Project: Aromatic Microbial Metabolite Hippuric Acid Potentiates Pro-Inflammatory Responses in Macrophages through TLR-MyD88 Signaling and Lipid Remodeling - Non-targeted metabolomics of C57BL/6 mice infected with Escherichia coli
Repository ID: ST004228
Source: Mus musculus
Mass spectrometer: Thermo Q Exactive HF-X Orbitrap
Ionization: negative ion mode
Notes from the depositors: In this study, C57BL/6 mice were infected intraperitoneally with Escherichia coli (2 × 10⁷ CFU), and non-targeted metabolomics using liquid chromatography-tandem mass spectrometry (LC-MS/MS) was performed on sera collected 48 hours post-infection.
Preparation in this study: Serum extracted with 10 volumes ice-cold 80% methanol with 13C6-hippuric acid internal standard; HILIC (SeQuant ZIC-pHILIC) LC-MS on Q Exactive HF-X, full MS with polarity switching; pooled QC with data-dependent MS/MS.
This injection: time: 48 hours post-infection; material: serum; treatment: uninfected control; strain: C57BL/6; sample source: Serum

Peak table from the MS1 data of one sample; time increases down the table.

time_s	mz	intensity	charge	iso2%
446	138.0196	2.0e6	-	-
446	181.0289	1.4e6	-	-
446	142.9986	1.4e6	1	-
446	229.0485	1.2e6	1	36
446	311.9122	4.6e5	-	-
447	196.0650	2.5e6	-	-
447	163.0248	7.1e5	-	-
447	212.0023	5.8e5	-	-
447	167.0132	3.8e5	-	-
447	184.0711	3.6e5	-	-
449	330.9191	2.4e6	1	35
449	258.9212	1.6e6	-	-
449	150.0327	7.8e5	-	-
449	329.9228	5.9e5	-	-
449	304.0161	4.2e5	-	-
449	165.8373	4.2e5	-	-
449	234.9312	2.5e5	-	-
450	312.9086	2.2e6	1	42
450	164.8394	1.1e6	-	-
450	198.9544	8.7e5	-	-
450	276.9317	5.0e5	-	-
450	360.0495	4.4e5	-	-
450	257.9250	4.0e5	-	-
450	380.9057	3.1e5	-	-
450	108.9019	3.0e5	-	-
451	92.9281	4.0e6	-	-
451	165.0405	3.2e6	1	-
451	287.0524	1.9e6	1	-
451	162.8425	1.3e6	-	-
451	111.0200	8.6e5	-	-
451	252.9418	5.9e5	-	-
451	307.0705	3.9e5	-	-
451	166.8348	3.9e5	-	-
451	440.8726	2.8e5	1	-
451	216.0879	2.7e5	-	-
452	84.0091	1.6e6	-	-
452	313.0569	3.1e5	-	-
453	283.0687	4.7e6	1	-
453	94.9252	2.8e6	-	-
453	152.9959	6.9e5	-	-
453	346.1623	3.5e5	-	-
453	177.0405	3.1e5	-	-
454	70.9461	4.0e6	-	-
454	197.8081	3.7e6	-	-
454	72.9431	3.4e6	-	-
454	195.8110	2.8e6	-	-
454	199.8051	1.9e6	-	-
454	162.8393	1.5e6	-	-
454	160.8421	1.4e6	-	-
454	164.8396	1.3e6	-	-
454	164.8374	4.3e5	-	-
454	230.1035	3.8e5	-	-
454	100.9710	2.9e5	-	-
454	538.2584	2.7e5	2	-
454	87.9727	2.7e5	-	-
455	168.0779	2.2e6	1	-
455	179.0562	1.6e6	-	-
455	174.9567	1.3e6	-	-
455	146.0823	1.2e6	-	-
455	74.9402	6.7e5	-	-
455	96.9619	4.4e5	-	-
455	96.9776	3.1e5	-	-
455	142.9729	3.1e5	-	-
455	140.9759	2.9e5	-	-
456	239.0038	2.1e6	-	-
456	277.0865	1.3e6	-	-
456	279.0532	2.4e5	-	-
458	98.9737	6.6e5	-	-
458	316.9810	5.8e5	-	-
458	238.0074	5.4e5	-	-
458	204.0546	3.7e5	-	-
458	98.9687	3.4e5	-	-
459	196.0747	3.9e6	1	29
459	146.0823	2.9e6	1	-
459	187.1089	1.8e6	1	-
459	205.1311	1.7e6	1	38
459	152.1199	1.3e6	1	-
459	211.0014	1.1e6	-	-
459	283.0300	9.6e5	-	-
459	167.0157	4.9e5	-	-
459	141.0670	3.8e5	-	-
459	361.0075	3.4e5	-	-
459	213.0537	3.2e5	-	-
459	319.0066	3.1e5	-	-
459	207.0511	2.6e5	-	-
460	149.0455	4.7e6	1	-
460	165.0406	3.6e6	-	-
460	179.0562	3.6e6	1	-
460	138.0196	2.4e6	-	-
460	202.9979	1.7e6	-	-
460	204.9948	6.3e5	-	-
460	338.0520	5.7e5	1	-
460	185.0223	4.5e5	-	-
460	359.0988	4.4e5	-	-
460	285.0617	3.3e5	-	-
460	167.0038	2.8e5	-	-
460	248.9453	2.6e5	-	-
460	96.9623	2.5e5	-	-
461	134.8947	4.6e6	-	-
461	191.0198	3.2e6	-	-
461	129.0193	2.9e6	-	-
461	168.0181	2.2e6	-	-
461	143.1077	1.3e6	-	-
461	124.0152	8.4e5	-	-
461	226.0125	8.4e5	-	-
461	303.0584	7.7e5	-	-
461	323.0793	5.9e5	-	-
461	135.8947	4.5e5	-	-
461	228.0879	4.0e5	-	-
461	367.1053	3.1e5	-	-
461	228.0096	3.0e5	-	-
462	89.0245	4.3e6	-	-
462	136.8916	1.4e6	-	-
462	145.0142	9.1e5	1	-
462	76.9701	9.0e5	-	-
462	112.9880	5.0e5	-	-
462	224.9798	4.8e5	-	-
462	333.0691	2.4e5	-	-
463	222.0984	3.8e6	1	-
463	167.8365	2.5e5	-	-
464	180.0666	3.4e6	-	-
464	138.0196	2.7e6	-	-
464	101.0244	1.7e6	-	-
464	357.0317	9.9e5	1	-
464	190.0510	3.8e5	-	-
464	139.9846	2.5e5	-	-
465	84.0091	2.3e6	-	-
465	231.1549	2.3e6	1	-
465	167.0177	1.5e6	-	-
465	160.0980	5.8e5	1	-
465	167.0385	4.6e5	-	-
465	173.0819	3.8e5	-	-
465	83.7634	3.2e5	-	-
465	166.0134	3.0e5	-	-
465	130.0509	2.6e5	-	-
466	167.0172	1.2e6	-	-
466	181.0700	1.1e6	-	-
466	76.9700	1.1e6	-	-
466	245.1143	9.0e5	1	-
466	189.0030	3.1e5	-	-
468	93.0346	3.7e6	-	-
468	190.0939	2.3e6	-	-
468	101.0244	1.8e6	-	-
468	336.0469	8.7e5	-	-
468	83.7642	2.6e5	-	-
468	335.0616	2.5e5	-	-
469	101.0607	1.2e6	-	-
469	359.0484	1.0e6	1	-
469	96.9773	6.8e5	-	-
469	341.1718	6.1e5	1	-
469	377.0589	5.3e5	-	-
469	413.0720	3.8e5	-	-
469	135.9709	2.4e5	-	-
470	154.0179	1.3e6	-	-
470	158.1186	7.1e5	1	-
470	185.0126	4.6e5	-	-
470	350.2285	3.6e5	-	-
470	180.0614	2.7e5	-	-
471	134.8947	1.8e6	-	-
471	220.1192	6.4e5	1	-
471	163.0401	4.5e5	-	-
471	119.0502	2.4e5	-	-
472	228.9935	3.8e6	-	-
472	210.9317	1.2e6	-	-
472	114.0308	1.0e6	-	-
472	246.0573	7.6e5	1	-
472	238.0254	6.3e5	1	34
472	159.0775	4.3e5	-	-
472	189.0906	4.0e5	-	-
472	209.9342	3.0e5	-	-
472	339.1927	2.8e5	-	-
472	286.9121	2.7e5	-	-
472	259.0130	2.6e5	-	-
473	219.1755	3.4e6	-	-
473	191.0198	3.2e6	-	-
473	138.0196	2.9e6	-	-
473	91.0221	2.2e6	-	-
473	174.9567	9.8e5	-	-
473	111.0087	8.7e5	-	-
473	383.1228	5.6e5	1	-
473	165.0194	5.2e5	-	-
473	196.0649	4.6e5	-	-
473	199.8051	4.2e5	-	-
473	272.0545	4.2e5	-	-
473	452.1197	3.1e5	-	-
473	294.9935	2.4e5	-	-
474	93.0346	3.8e6	-	-
474	129.0193	3.3e6	-	-
474	193.0134	2.8e6	1	36
474	147.0299	2.3e6	-	-
474	121.0295	1.5e6	-	-
474	97.0043	1.3e6	-	-
474	87.0452	9.4e5	1	-
474	197.8080	7.0e5	-	-
474	391.1549	6.4e5	1	31
474	195.8109	6.0e5	-	-
474	160.0615	4.5e5	-	-
474	354.0321	3.5e5	-	-
474	202.0486	3.0e5	-	-
475	338.1109	5.9e5	-	-
